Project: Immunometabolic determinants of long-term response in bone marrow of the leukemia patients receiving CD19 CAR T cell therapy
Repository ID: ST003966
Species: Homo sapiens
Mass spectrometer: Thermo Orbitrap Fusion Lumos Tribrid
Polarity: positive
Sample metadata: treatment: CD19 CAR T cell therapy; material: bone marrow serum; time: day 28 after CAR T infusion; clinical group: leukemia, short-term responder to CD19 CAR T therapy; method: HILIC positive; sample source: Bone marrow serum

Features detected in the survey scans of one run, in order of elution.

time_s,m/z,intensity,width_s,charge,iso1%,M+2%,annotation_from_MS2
272,115.063,6.6e6,21,-,-,-,
272,122.096,4.0e6,5,-,-,-,C8H12N+
273,114.066,5.5e8,2,1,0,-,C4H8N3O+
276,114.066,2.3e8,2,-,-,-,C4H8N3O+
276,83.060,2.0e6,6,-,-,-,
277,122.096,4.3e6,5,-,-,-,C8H12N+
277,250.105,1.8e6,10,-,-,-,
282,122.096,3.8e6,5,-,-,-,C8H12N+
284,114.066,2.2e7,7,-,-,-,C4H8N3O+
284,125.107,2.8e6,47,-,-,-,C7H13N2+
284,306.005,2.6e6,15,-,-,-,
285,83.060,2.0e6,8,-,-,-,
285,138.043,2.0e6,5,-,-,-,
286,138.049,7.5e6,16,1,5,-,
287,273.084,1.9e6,12,-,-,-,C10H9N8O2+
287,137.046,1.4e8,15,1,0,-,
287,83.060,2.1e6,3,-,-,-,
288,159.028,2.7e6,15,1,7,-,
289,138.043,2.3e6,2,1,7,-,
289,154.061,1.9e6,15,1,7,-,C6H8N3O2+
293,83.060,2.2e6,22,-,-,-,
296,102.128,1.8e6,3,-,-,-,C6H16N+
299,102.128,2.0e6,6,1,8,-,C6H16N+
301,247.167,6.0e6,40,1,13,-,C12H19N6+
301,124.087,3.3e6,40,1,9,-,C6H10N3+
303,74.096,1.2e7,43,-,-,-,
304,546.354,2.0e6,37,-,-,-,
305,524.371,2.7e7,38,1,30,-,LPC 18:0; C26H54NO7P [M+H]+
305,522.355,2.0e7,37,1,29,-,LPC 18:1; C26H52NO7P [M+H]+
305,510.355,2.1e6,31,1,30,-,
305,544.340,7.3e6,38,1,32,-,
307,125.107,2.3e6,2,-,-,-,C7H13N2+
311,114.066,2.5e6,6,-,-,-,
312,496.340,1.2e8,29,1,26,4,LPC 16:0; C24H50NO7P [M+H]+
312,520.340,2.5e7,31,1,30,-,LPC 18:2; C26H50NO7P [M+H]+
312,518.322,3.5e6,26,-,-,-,LPC 16:0; C24H50NO7P [M+Na]+
313,428.373,2.3e6,4,1,33,-,
314,426.358,1.4e7,4,1,26,-,C25H48NO4+
316,424.342,8.9e6,3,1,28,-,C25H46NO4+
316,400.342,1.0e7,4,1,26,4,C23H46NO4+
318,398.327,2.3e6,4,1,24,-,CAR 16:1; C23H43NO4 [M+H]+
319,316.248,4.2e6,7,1,18,-,CAR 10:0; C17H33NO4 [M+H]+
320,370.295,4.9e6,3,1,22,-,CAR 14:1; C21H39NO4 [M+H]+
320,372.311,1.9e6,4,1,23,-,
321,729.590,3.0e6,4,1,43,-,C41H81N2O6P [M+H]+
322,703.574,1.7e7,3,1,47,11,
322,368.279,3.7e6,3,1,24,-,C21H38NO4+
322,118.123,2.1e6,5,-,-,-,C6H16NO+
323,701.559,1.2e7,3,1,44,-,C39H78N2O6P+
324,675.543,4.7e6,3,1,41,8,SM 32:1;O2; C37H75N2O6P [M+H]+
324,174.103,3.1e6,5,1,11,-,
324,344.279,2.2e6,4,1,23,-,
326,74.096,2.6e6,4,-,-,-,
326,342.264,3.8e6,5,1,20,-,C19H36NO4+
328,480.345,1.5e7,3,1,25,-,C24H51NO6P+
330,184.073,6.5e6,5,1,5,-,C5H15NO4P+
330,568.339,8.9e6,2,1,30,-,LPC 22:6; C30H50NO7P [M+H]+
330,570.355,3.7e6,3,1,27,-,
331,524.371,2.6e8,2,1,28,6,
331,544.339,7.0e7,2,1,29,-,
331,546.354,1.4e7,2,1,31,-,
331,582.424,5.5e6,2,1,33,-,
331,522.355,1.9e8,2,1,27,-,
331,580.408,3.6e6,2,1,36,-,
331,328.248,2.1e6,4,-,-,-,
332,510.355,2.0e7,2,1,32,-,
332,316.248,1.3e7,3,1,21,-,
332,542.323,4.8e6,2,1,39,-,C26H50NNaO7P+
332,510.391,2.7e6,3,-,-,-,
332,520.340,2.5e8,2,1,28,-,
332,508.376,8.6e6,2,1,32,-,
332,178.287,5.4e6,2,-,-,-,
332,478.328,4.8e6,2,-,-,-,C24H49NO6P+
332,578.392,4.2e6,2,1,47,-,
332,508.340,3.1e6,2,1,20,-,
332,104.107,1.9e6,3,-,-,-,
333,496.340,1.0e9,3,1,27,4,
333,554.393,1.7e7,3,1,31,8,
333,518.323,1.3e7,3,1,27,-,C24H50NNaO7P+
333,124.084,2.6e6,2,-,-,-,
333,178.291,2.3e6,5,-,-,-,
333,494.325,4.2e7,2,1,25,-,
333,314.233,1.3e7,3,1,18,-,CAR 10:1; C17H31NO4 [M+H]+
334,482.360,1.5e7,2,1,25,-,LPC O-16:0; C24H52NO6P [M+H]+
334,482.324,1.1e7,3,1,27,-,
334,438.298,2.0e6,2,-,-,-,C21H45NO6P+
335,118.123,2.1e6,5,-,-,-,C6H16NO+
335,468.308,2.4e7,2,1,23,4,LPC 14:0; C22H46NO7P [M+H]+
336,312.217,2.6e6,3,1,16,-,
336,526.293,4.1e6,3,1,30,-,C27H45NO7P+
338,502.293,7.1e6,3,1,28,-,
338,482.324,4.2e6,2,1,25,-,
338,480.308,5.3e6,2,1,26,-,
339,310.201,2.5e7,3,1,18,2,CAR 10:3; C17H27NO4 [M+H]+
339,247.144,5.2e6,6,1,15,-,Hypaphorine; C14H18N2O2 [M+H]+
339,288.217,2.1e7,2,1,17,-,
339,478.293,6.7e6,3,1,22,-,LPE 18:2; C23H44NO7P [M+H]+
340,454.293,6.0e6,3,1,24,4,C21H45NO7P+
343,86.096,1.0e7,4,1,6,-,C5H12N+
343,512.334,6.1e6,4,1,27,5,
343,585.270,2.3e6,3,1,38,9,
344,74.096,8.8e6,2,1,5,-,
345,74.096,9.1e6,6,1,5,-,
346,286.201,4.9e7,3,1,17,1,C15H28NO4+
346,118.123,2.4e6,14,1,7,-,C6H16NO+
347,583.255,3.3e6,3,1,34,-,
347,140.002,1.9e6,16,-,-,-,
348,247.167,7.9e6,8,1,11,1,C12H19N6+
348,124.087,2.4e6,8,1,7,-,C6H10N3+
349,158.154,3.4e6,4,1,9,-,
349,414.300,1.9e6,3,1,30,-,C26H40NO3+
351,74.096,7.3e6,9,1,5,-,
351,226.094,3.4e6,4,1,8,-,
351,526.265,4.2e6,2,1,27,-,C26H40NO10+
351,463.233,2.9e6,2,1,27,-,
352,260.186,4.2e6,3,1,15,-,C13H26NO4+
353,104.107,4.0e8,3,1,0,-,Choline; C5H14NO [M]+
353,105.110,2.2e7,4,1,2,-,
353,299.139,2.0e6,3,1,17,-,C17H19N2O3+
354,104.107,3.2e8,2,1,0,-,Choline; C5H14NO [M]+
357,201.160,6.0e6,2,1,10,-,
357,74.097,5.0e6,2,-,-,-,
358,199.001,3.7e6,49,1,7,39,
358,140.002,1.9e6,12,-,-,-,
362,265.177,3.5e6,7,1,12,-,
363,280.154,2.3e6,3,1,16,-,Phenylacetyl-carnitine; C15H22NO4 [M]+
363,265.163,2.2e6,12,1,9,-,
365,246.170,3.5e6,4,1,10,1,
369,160.133,2.0e7,7,1,9,-,Pregabalin; C8H17NO2 [M+H]+
369,142.123,3.8e6,8,1,9,-,C8H16NO+
376,265.118,2.8e6,2,1,14,-,C13H17N2O4+
379,118.123,5.6e6,6,1,7,-,C6H16NO+
381,232.154,7.7e6,4,1,12,1,CAR 4:0; C11H21NO4 [M+H]+
381,118.086,2.0e6,5,-,-,-,
384,103.087,3.0e6,4,1,4,-,C4H11N2O+
385,267.059,4.2e6,3,1,9,-,
385,245.077,2.9e6,4,1,10,-,C9H13N2O6+
386,265.177,2.4e6,12,-,-,-,
387,106.086,2.9e6,12,1,4,-,Diethanolamine; C4H11NO2 [M+H]+
388,74.096,1.9e6,44,-,-,-,
391,137.071,1.2e7,3,1,8,-,1-Methylnicotinamide; C7H9N2O [M]+
391,158.118,7.4e6,4,1,8,-,
392,118.086,4.9e6,16,-,-,-,C5H12NO2+
394,171.113,1.4e7,4,1,8,-,
395,167.090,1.1e8,4,1,9,-,
395,166.086,7.3e7,4,-,-,-,
395,188.071,6.0e7,4,1,12,-,
395,121.084,5.5e7,2,1,7,-,
395,205.097,5.2e7,4,1,12,1,Tryptophan; C11H12N2O2 [M+H]+
395,120.081,3.6e7,2,-,-,-,
395,104.058,6.8e6,3,1,5,2,
395,118.065,5.9e6,5,-,-,-,
395,103.054,4.6e6,5,-,-,-,
395,146.060,3.9e6,4,1,10,-,
395,159.092,3.9e6,4,1,10,-,C10H11N2+
395,144.081,2.5e6,4,1,18,-,C10H10N+
396,121.084,4.5e7,6,1,8,-,
396,120.081,2.9e7,6,-,-,-,
396,227.079,4.0e6,4,1,12,-,
397,86.096,5.0e6,2,-,-,-,C5H12N+
397,199.001,2.7e6,12,1,6,-,
399,209.092,1.3e7,4,1,11,-,Kynurenine; C10H12N2O3 [M+H]+
399,192.066,3.7e6,4,1,12,-,C10H10NO3+
399,159.113,3.1e6,6,1,9,-,C7H15N2O2+
400,132.102,6.1e7,5,1,7,-,
400,86.096,1.8e7,5,1,6,-,C5H12N+
400,167.163,1.5e7,6,1,8,-,
400,144.102,2.9e8,4,1,0,-,
400,106.086,2.9e6,3,-,-,-,
400,84.081,2.8e6,7,1,6,-,
401,145.105,2.1e7,4,1,2,-,
401,202.155,4.1e6,5,1,10,-,C9H20N3O2+
401,287.197,2.0e6,3,1,12,-,
402,218.139,4.1e7,3,1,10,1,
402,261.181,1.9e6,3,1,17,-,C12H25N2O4+
403,130.086,1.2e7,6,1,6,-,C6H12NO2+
405,257.147,7.3e6,3,1,10,-,
406,118.086,4.6e8,5,1,5,-,C5H12NO2+
406,140.068,1.7e7,5,1,6,-,
406,235.165,1.1e7,3,1,10,-,C10H23N2O4+
406,176.139,3.7e6,5,1,8,-,
407,119.090,1.1e7,2,-,-,-,
410,132.102,5.2e7,5,1,7,-,
410,86.096,2.5e7,2,1,6,-,C5H12N+
410,220.108,3.4e6,5,1,11,-,C11H14N3O2+
410,140.002,1.9e6,10,-,-,-,
411,86.096,1.8e7,3,-,-,-,C5H12N+
412,106.086,5.5e6,3,1,4,-,Diethanolamine; C4H11NO2 [M+H]+
412,86.909,2.8e6,2,-,-,-,
413,84.911,9.2e6,3,-,-,-,
413,199.001,2.8e6,9,-,-,-,
414,156.042,9.2e6,3,1,4,5,
414,112.896,3.1e6,2,-,-,-,
414,208.014,1.9e6,3,-,-,-,
416,234.917,2.2e8,5,1,4,22,
416,332.894,2.1e8,5,1,7,28,
416,430.871,3.4e7,5,1,8,32,
416,528.848,2.3e7,5,1,11,42,
416,724.802,2.4e6,3,1,15,52,
416,532.845,2.0e6,5,-,-,-,
